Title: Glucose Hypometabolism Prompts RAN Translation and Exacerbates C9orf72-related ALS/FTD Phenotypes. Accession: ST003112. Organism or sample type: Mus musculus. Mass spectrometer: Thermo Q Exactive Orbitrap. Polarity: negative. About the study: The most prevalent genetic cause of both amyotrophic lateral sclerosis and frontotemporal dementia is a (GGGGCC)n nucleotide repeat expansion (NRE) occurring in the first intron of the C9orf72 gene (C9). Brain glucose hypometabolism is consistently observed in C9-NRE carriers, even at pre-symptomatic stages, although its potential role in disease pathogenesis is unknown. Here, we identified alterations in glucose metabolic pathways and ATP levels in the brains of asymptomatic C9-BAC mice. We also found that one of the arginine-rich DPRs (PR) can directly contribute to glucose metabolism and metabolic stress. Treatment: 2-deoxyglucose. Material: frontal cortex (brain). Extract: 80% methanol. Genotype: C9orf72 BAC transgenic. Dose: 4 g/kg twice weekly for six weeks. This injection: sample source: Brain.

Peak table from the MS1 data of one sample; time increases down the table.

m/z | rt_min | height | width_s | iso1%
289.983 | 10.23 | 1.2e5 | 11 | -
72.993 | 10.23 | 1.2e5 | 34 | -
190.014 | 10.25 | 3.8e5 | 5 | -
101.072 | 10.25 | 2.6e5 | 9 | -
163.024 | 10.25 | 2.5e5 | 24 | -
205.071 | 10.25 | 2.2e5 | 12 | -
286.977 | 10.25 | 1.2e5 | 15 | -
162.020 | 10.25 | 1.1e5 | 64 | -
307.067 | 10.25 | 1.1e5 | 11 | -
216.013 | 10.25 | 1.0e5 | 5 | -
129.092 | 10.25 | 1.0e5 | 39 | -
771.062 | 10.25 | 4.6e4 | 6 | -
84.045 | 10.27 | 3.5e5 | 13 | -
123.993 | 10.27 | 2.9e5 | 9 | -
124.016 | 10.27 | 2.7e5 | 12 | -
123.818 | 10.27 | 2.5e5 | 11 | -
124.022 | 10.27 | 2.4e5 | 12 | -
144.823 | 10.27 | 2.3e5 | 11 | -
124.198 | 10.27 | 2.2e5 | 7 | -
156.998 | 10.27 | 1.6e5 | 112 | -
521.032 | 10.27 | 1.5e5 | 24 | -
102.059 | 10.27 | 1.3e5 | 11 | -
102.084 | 10.27 | 1.0e5 | 11 | -
118.918 | 10.27 | 4.4e4 | 14 | -
106.981 | 10.29 | 1.2e5 | 11 | -
101.061 | 10.29 | 1.2e5 | 6 | -
140.035 | 10.29 | 1.1e5 | 106 | -
874.094 | 10.31 | 4.0e5 | 12 | 39
122.025 | 10.31 | 2.4e5 | 19 | -
102.059 | 10.31 | 1.8e5 | 8 | -
128.007 | 10.31 | 1.2e5 | 7 | -
103.053 | 10.31 | 1.0e5 | 9 | -
520.105 | 10.31 | 1.0e5 | 8 | -
646.047 | 10.31 | 9.2e4 | 13 | -
102.083 | 10.31 | 5.6e4 | 12 | -
811.588 | 10.31 | 4.9e4 | 12 | -
145.078 | 10.33 | 1.4e5 | 13 | -
104.060 | 10.33 | 1.2e5 | 12 | -
344.146 | 10.33 | 1.2e5 | 7 | -
273.000 | 10.33 | 1.1e5 | 22 | -
